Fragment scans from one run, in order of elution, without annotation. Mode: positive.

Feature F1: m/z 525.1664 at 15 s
High, >30% at m/z 183.049	184.074	245.050	305.070	345.106	354.108.
Mid, 5-30% at m/z 127.040	145.049	174.045	192.054	193.058	246.061	255.070	257.050	263.063	264.078	265.059	273.081	287.059	306.071	307.075	336.099	347.083	355.110	365.096	383.106	407.100	425.117.

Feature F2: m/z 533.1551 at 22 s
High, >30% at m/z 191.038	272.066	353.091	362.096.
Mid, 5-30% at m/z 182.034	200.044	261.029	263.059	279.040	281.071	321.050	323.082	344.087	363.096.
Low, <5% at m/z 161.029	170.033	173.026	219.017	242.055	243.017	264.065	273.070	332.087	354.093	363.065	364.090	381.069	423.083.

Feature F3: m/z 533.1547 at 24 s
High, >30% at m/z 191.039	272.065	353.091	362.095.
Mid, 5-30% at m/z 182.034	200.044	261.030	263.060	279.039	281.070	321.048	344.087	363.098.
Low, <5% at m/z 97.031	146.022	161.028	170.033	219.019	242.051	251.064	254.051	273.067	293.065	302.075	332.085	354.097	363.059	381.076.

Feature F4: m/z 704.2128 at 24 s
High, >30% at m/z 365.105.
Mid, 5-30% at m/z 163.060	325.113	362.097	366.108.
Low, <5% at m/z 127.039	145.049	164.063	272.064	281.071	343.126	353.092	363.098.

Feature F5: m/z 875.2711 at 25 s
High, >30% at m/z 362.096.
Mid, 5-30% at m/z 353.092	363.099	533.156.
Low, <5% at m/z 272.066	364.094	533.656	534.157.

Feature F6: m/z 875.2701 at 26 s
High, >30% at m/z 362.097.
Mid, 5-30% at m/z 353.093	363.099	533.153.
Low, <5% at m/z 272.063	281.069	364.092	533.658	534.157.

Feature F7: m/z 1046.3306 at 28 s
High, >30% at m/z 362.096	533.153.
Mid, 5-30% at m/z 325.110	343.124	363.100	365.106	533.656	534.155.
Low, <5% at m/z 145.051	163.061	326.118	353.092	364.097	366.108	534.657	535.160.

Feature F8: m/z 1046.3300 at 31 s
High, >30% at m/z 362.096	533.155.
Mid, 5-30% at m/z 363.100	365.105	533.657.
Low, <5% at m/z 145.048	163.060	325.115	326.113	343.121	360.148	364.096	534.156	534.655	534.681	704.708.

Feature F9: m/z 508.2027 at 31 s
High, >30% at m/z 120.081	166.085.
Mid, 5-30% at m/z 121.087	131.050	145.052	167.090	365.102.
Low, <5% at m/z 91.040	93.070	97.029	99.049	103.056	104.061	122.085	127.039	132.050	138.057	143.190	149.058	150.062	168.064	204.081	207.002	221.027	281.960	330.252	366.110	472.070.

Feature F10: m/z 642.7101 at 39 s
High, >30% at m/z 362.095.
Mid, 5-30% at m/z 191.039	263.063	272.069	281.072	344.086	353.091	363.099	364.089	365.103.
Low, <5% at m/z 200.040	220.113	227.041	229.025	254.064	262.028	274.090	274.804	282.071	283.030	301.094	313.069	321.049	354.090	391.059	396.055	436.529	548.255.

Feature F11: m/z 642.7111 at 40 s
High, >30% at m/z 362.097.
Mid, 5-30% at m/z 234.041	272.066	279.041	281.070	353.086	354.088	363.099	364.089.
Low, <5% at m/z 91.035	145.052	155.035	220.125	261.027	263.049	264.058	323.085	327.005	327.997	333.104	381.068	441.105	602.021.

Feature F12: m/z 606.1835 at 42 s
High, >30% at m/z 264.070	362.096.
Mid, 5-30% at m/z 173.964	175.015	182.033	200.052	245.081	260.991	261.030	263.060	272.067	273.074	307.042	331.063	332.098	353.091	357.043	360.117	363.094	364.093	365.104	393.070	396.951	435.123	486.022.

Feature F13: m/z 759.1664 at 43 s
High, >30% at m/z 279.044	321.051	435.063	483.099	603.136.
Mid, 5-30% at m/z 141.020	261.029	280.041	302.052	322.049	351.060	365.111	366.091	381.085	393.081	397.037	417.045	418.034	419.038	436.059	437.062	446.192	484.106	544.118	603.293	604.145	637.650	644.002.

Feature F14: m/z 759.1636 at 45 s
High, >30% at m/z 279.039	321.049	435.056	483.106	603.141.
Mid, 5-30% at m/z 145.063	182.033	201.007	261.032	274.089	305.028	322.050	323.039	365.102	382.065	394.073	395.060	406.055	417.042	418.053	419.038	437.047	484.104	490.052	543.149	555.075	604.151	605.145.

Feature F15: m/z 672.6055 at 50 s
High, >30% at m/z 353.091	362.100.
Mid, 5-30% at m/z 143.014	159.005	163.067	173.028	173.089	191.038	200.048	261.034	261.989	263.063	267.078	272.065	281.066	283.037	321.049	322.049	329.039	329.133	344.083	355.038	365.113	408.033	449.887	483.105	562.013	622.032.

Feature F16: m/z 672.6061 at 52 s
High, >30% at m/z 272.065	321.055	353.085	362.097.
Mid, 5-30% at m/z 171.013	191.041	200.048	201.004	203.021	261.031	263.063	273.068	279.042	281.076	338.015	338.929	344.089	355.092	361.970	363.100	364.095	365.103	370.880	381.070	389.038	437.348	518.928	622.023.

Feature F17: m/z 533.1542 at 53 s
High, >30% at m/z 263.060	272.068	353.089	362.096.
Mid, 5-30% at m/z 131.018	173.016	182.031	191.040	192.040	200.047	203.031	209.051	214.991	217.995	242.063	254.055	261.030	273.066	279.036	281.062	281.169	299.018	321.053	323.046	344.083	363.110	365.119.
Low, <5% at m/z 349.064.

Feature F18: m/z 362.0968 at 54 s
High, >30% at m/z 109.028	127.041	145.050	182.033	191.038	201.008	261.027	279.036	347.094.
Mid, 5-30% at m/z 91.036	97.035	98.977	110.010	128.021	131.005	135.001	150.015	152.983	167.029	177.005	182.998	195.012	200.043	203.053	203.998	281.071	321.044	344.084.

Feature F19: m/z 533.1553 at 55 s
High, >30% at m/z 191.039	200.045	263.062	272.063	279.042	353.088	362.096.
Mid, 5-30% at m/z 158.999	182.034	207.023	213.004	251.057	261.027	264.071	273.067	281.067	302.074	321.049	322.955	323.078	332.089	344.094	351.054	353.896	357.055	363.094	365.097	381.057.

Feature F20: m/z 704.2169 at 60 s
High, >30% at m/z 365.105.
Mid, 5-30% at m/z 163.060	353.085	362.098	366.109	644.011.
Low, <5% at m/z 85.026	97.031	263.052	320.944	325.123	325.181	344.088	347.087	350.007	355.115	367.117	380.965	415.983	428.050	430.952	440.031	459.140	473.287	501.022	521.033	527.996	533.181.

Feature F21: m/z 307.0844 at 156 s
High, >30% at m/z 120.044	124.090	184.005	213.115	241.108	307.084.
Mid, 5-30% at m/z 79.043	95.070	96.069	108.044	121.051	123.081	125.069	125.095	136.043	138.057	148.049	185.010	186.035	197.092	204.046	204.080	226.088	240.907	243.123	250.004	281.983.
Low, <5% at m/z 93.032.

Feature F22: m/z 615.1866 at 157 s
High, >30% at m/z 337.105.
Mid, 5-30% at m/z 301.073	338.111.
Low, <5% at m/z 162.996	230.947	302.071	321.057	339.167	341.164	355.225	373.916	374.946	375.029	451.462	462.990	463.811	473.021	485.548	494.972	498.974	503.129	521.019.

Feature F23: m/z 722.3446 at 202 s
High, >30% at m/z 116.071	129.102	183.149	211.144	240.132	298.178	309.162	353.216	370.179	371.232	650.394	651.390	668.400.
Mid, 5-30% at m/z 84.082	110.074	153.105	181.134	185.088	186.090	258.142	280.168	313.148	327.166	343.235	354.224	440.251	468.281	581.370.

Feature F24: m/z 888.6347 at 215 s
High, >30% at m/z 211.143	286.176.
Mid, 5-30% at m/z 102.056	120.080	121.087	154.994	173.076	183.150	189.139	191.119	212.150	219.111	240.140	284.174	287.182	330.129	348.157	385.244	673.336	736.388	750.122	792.327	807.804	831.414	846.042	868.114	880.097	886.375.

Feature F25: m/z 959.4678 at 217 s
High, >30% at m/z 286.176.
Mid, 5-30% at m/z 183.150	189.126	211.145	287.182	385.246	858.406	858.912.
Low, <5% at m/z 171.111	184.151	212.145	286.231	288.180	302.172	353.160	548.341	729.353	734.564	745.096	788.131	788.358	825.635	826.158	830.386	830.663	870.402.

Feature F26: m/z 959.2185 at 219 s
High, >30% at m/z 286.176.
Mid, 5-30% at m/z 183.147	189.121	211.143	287.179	385.244	858.399.
Low, <5% at m/z 190.125	233.894	286.231	288.187	347.114	364.709	371.160	418.888	431.994	480.298	508.255	514.262	622.021	680.806	750.734	787.609	817.012	830.416	859.154	859.394	888.180.

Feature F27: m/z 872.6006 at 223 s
High, >30% at m/z 157.133	286.176.
Mid, 5-30% at m/z 86.096	183.150	184.153	185.129	197.130	211.144	212.147	226.086	240.137	244.093	270.144	287.184	428.220	678.801	687.310	714.396	773.359	786.406	816.432.
Low, <5% at m/z 159.117	189.122	288.181	313.182	457.787	664.353	843.414.

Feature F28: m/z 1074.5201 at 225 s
High, >30% at m/z 211.142	286.176.
Mid, 5-30% at m/z 212.146	287.178	302.174	385.241	560.763	839.716	846.059	846.372	896.092	939.756	940.121	940.433	946.789	979.433	979.787	980.132.
Low, <5% at m/z 183.148	237.180	284.109	337.272	717.848	767.315	774.865	812.364	865.413	1048.842.

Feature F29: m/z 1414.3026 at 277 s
High, >30% at m/z 183.149	185.165	211.143	213.159	226.116	310.212	311.211	354.178	423.296	453.246	552.308	1414.305.
Mid, 5-30% at m/z 395.301	436.254	448.232	553.316	666.350	682.880	762.445	812.425	862.465	875.529	1143.639	1144.646	1308.711	1361.518	1362.024	1362.266.

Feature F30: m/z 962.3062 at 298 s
High, >30% at m/z 183.150	211.143	226.120.
Mid, 5-30% at m/z 110.075	115.088	136.077	141.104	169.097	186.076	198.122	199.150	227.119	268.168	280.165	315.159	323.167	354.180	367.236	410.237	422.239	436.259	448.229	453.242	483.290	535.334	624.366	629.323	917.462.

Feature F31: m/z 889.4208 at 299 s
High, >30% at m/z 183.149	211.143	226.116.
Mid, 5-30% at m/z 110.071	115.089	120.079	129.102	136.074	169.097	181.097	198.126	217.134	226.151	227.110	245.127	323.185	354.175	410.232	436.256	448.234	453.244	511.297	566.320	604.339	624.373	629.326	716.357	829.424.

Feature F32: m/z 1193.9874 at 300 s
High, >30% at m/z 226.120.
Mid, 5-30% at m/z 104.054	110.072	136.076	159.093	171.148	183.150	197.129	211.147	245.135	327.157	339.201	344.203	410.234	416.241	426.227	436.252	437.219	437.262	453.253	470.239	480.295	487.267	567.345	624.367	684.370	776.460	1143.632.

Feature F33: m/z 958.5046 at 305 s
High, >30% at m/z 183.149	211.143	226.119	323.170.
Mid, 5-30% at m/z 110.074	115.088	136.076	159.091	169.097	169.136	198.122	199.125	217.136	226.155	227.123	233.127	245.127	318.150	325.183	340.189	436.257	470.241	511.283	624.376	697.372	716.362	829.447	917.452.

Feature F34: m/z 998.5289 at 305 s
High, >30% at m/z 183.150	198.123	211.146	226.118	323.173	436.254	511.291	624.374.
Mid, 5-30% at m/z 110.069	129.101	169.132	199.105	217.132	227.121	245.126	257.124	268.161	309.158	322.176	339.203	354.187	367.243	408.225	453.246	473.239	578.300	598.298	629.324.

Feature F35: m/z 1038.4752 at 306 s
High, >30% at m/z 183.150	211.145	226.118.
Mid, 5-30% at m/z 110.071	115.087	129.102	198.126	209.093	217.137	226.154	233.125	245.126	261.125	268.165	324.230	339.202	340.159	340.190	354.179	410.241	421.288	422.241	436.252	437.254	453.247	533.305	581.272	776.475.

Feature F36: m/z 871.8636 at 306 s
High, >30% at m/z 129.102	183.151	211.144	226.118.
Mid, 5-30% at m/z 110.070	136.076	169.129	181.102	214.153	226.155	227.115	233.129	244.125	245.125	261.118	309.154	323.176	327.167	339.242	340.158	354.179	396.221	565.295	578.292	624.371	675.357	776.452	789.421.

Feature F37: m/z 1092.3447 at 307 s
High, >30% at m/z 183.147	226.119.
Mid, 5-30% at m/z 129.105	136.074	198.126	211.143	212.140	213.152	226.152	227.120	243.141	245.128	261.122	266.124	268.163	282.181	323.169	327.157	339.241	354.175	436.252	440.240	453.245	473.235	511.288	533.323	566.328	578.293.

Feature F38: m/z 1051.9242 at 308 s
High, >30% at m/z 183.151	211.144	226.117	624.368.
Mid, 5-30% at m/z 197.130	198.122	203.121	217.133	227.122	243.143	270.178	282.184	323.173	325.189	327.166	336.168	339.205	344.195	354.178	426.232	436.257	448.229	453.246	470.244	511.287	552.317	572.322	598.292.

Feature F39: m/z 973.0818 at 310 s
High, >30% at m/z 155.118	183.151	203.121	211.144	226.120	323.173	436.255	511.290	624.371.
Mid, 5-30% at m/z 169.133	197.128	226.147	227.119	245.130	295.180	325.180	327.166	342.185	354.174	388.159	438.313	448.236	453.243	507.221	625.373	729.415	836.521	946.536.

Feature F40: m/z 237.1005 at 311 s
High, >30% at m/z 237.100.
Mid, 5-30% at m/z 97.994	98.972	108.088	124.995	145.017	173.051	178.126	179.101	183.066	183.091	201.078	215.024	219.092	220.093.
Low, <5% at m/z 140.986	217.041.

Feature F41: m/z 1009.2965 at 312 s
High, >30% at m/z 183.150	211.142	226.120	323.173.
Mid, 5-30% at m/z 101.073	110.073	115.087	120.079	136.075	159.093	198.123	212.142	217.130	233.131	268.172	305.160	327.166	340.169	415.259	436.255	465.215	470.240	485.229	511.289	553.334	598.297	797.461	847.985.

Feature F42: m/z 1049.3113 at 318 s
High, >30% at m/z 183.151	211.143	226.119.
Mid, 5-30% at m/z 169.135	197.131	198.127	207.117	212.151	217.130	233.127	261.124	268.167	327.161	339.199	340.168	354.174	355.179	356.185	388.167	410.244	436.253	453.241	511.282	598.304	624.373	663.418	862.490	912.501.

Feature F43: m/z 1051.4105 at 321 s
High, >30% at m/z 183.146	211.143	226.120	436.254.
Mid, 5-30% at m/z 169.130	197.126	198.124	217.130	227.120	243.109	269.169	295.173	310.212	323.165	324.227	325.209	327.165	340.165	342.185	363.162	410.248	425.248	426.236	511.288	567.333	606.359	624.375	912.517.

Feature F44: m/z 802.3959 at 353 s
High, >30% at m/z 337.273	338.275.
Mid, 5-30% at m/z 152.069	153.072	186.084	220.037	327.004	430.117	437.191	466.132	493.975	556.304.
Low, <5% at m/z 199.110	221.040	268.099	320.202	329.162	350.161	414.071	421.906	445.127	479.312	529.014	557.315	588.011	604.318	631.047	686.861.

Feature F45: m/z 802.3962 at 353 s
High, >30% at m/z 337.274.
Mid, 5-30% at m/z 77.041	220.038	221.034	258.150	268.059	338.277	369.183	402.959	404.226	407.401	430.112	437.195	556.296	557.302	569.049	581.878	674.848	714.723	767.431.
Low, <5% at m/z 99.041	200.137	284.184	292.172	350.157	408.986	475.970	763.055.

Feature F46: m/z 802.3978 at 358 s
High, >30% at m/z 337.275	556.304.
Mid, 5-30% at m/z 140.075	152.071	153.074	188.086	220.037	250.045	294.079	337.320	338.275	478.293	538.291	557.309	586.314	587.315	604.328	766.380	784.374.
Low, <5% at m/z 122.059	141.074	170.078	405.729	425.962	460.281	568.319	767.372	802.401.

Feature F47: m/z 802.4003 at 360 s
High, >30% at m/z 337.274	556.304.
Mid, 5-30% at m/z 122.059	122.091	140.070	152.071	188.088	220.036	250.041	294.072	338.278	338.312	478.291	538.298	539.295	557.310	558.306	586.313	587.323	604.319	802.398.
Low, <5% at m/z 81.070	98.061	133.102	358.168	622.035	667.703	727.827.

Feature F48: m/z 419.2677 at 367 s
High, >30% at m/z 247.122	265.132.
Mid, 5-30% at m/z 211.099	229.112	248.126	266.135	283.139.
Low, <5% at m/z 212.102	230.114	265.186	267.142	268.140	284.147	284.165	383.248	401.257	419.266.

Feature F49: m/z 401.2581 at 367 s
High, >30% at m/z 247.122	265.132.
Mid, 5-30% at m/z 211.103	229.111	249.153	266.134	283.144.
Low, <5% at m/z 84.998	131.973	165.097	205.930	212.104	214.061	228.093	245.032	247.087	248.126	254.941	265.186	267.133	284.141	303.187	309.170	317.195	327.191	349.266	369.147	377.084.

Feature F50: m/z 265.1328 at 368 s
High, >30% at m/z 247.121	265.132.
Mid, 5-30% at m/z 211.102	229.110	248.120.
Low, <5% at m/z 136.064	137.975	147.041	164.079	165.006	183.038	212.983	244.923	244.960	245.108	248.820	263.240.

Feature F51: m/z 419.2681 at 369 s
High, >30% at m/z 247.122	265.131.
Mid, 5-30% at m/z 211.101	229.112	248.126	266.141	283.143.
Low, <5% at m/z 84.960	135.091	141.002	161.007	161.026	163.032	167.018	177.003	194.036	230.118	230.144	233.107	247.245	263.084	266.008	266.100	267.128	267.152	288.153	340.968	391.089.

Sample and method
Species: Homo sapiens
Instrument: maXis
Study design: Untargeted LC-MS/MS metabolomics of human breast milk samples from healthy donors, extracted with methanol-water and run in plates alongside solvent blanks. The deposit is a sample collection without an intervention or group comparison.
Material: breast milk
Method: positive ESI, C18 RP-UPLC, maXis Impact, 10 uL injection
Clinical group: healthy
Extract: methanol-water (4:1)
Tags: breast milk, GNPS, SEED CMI
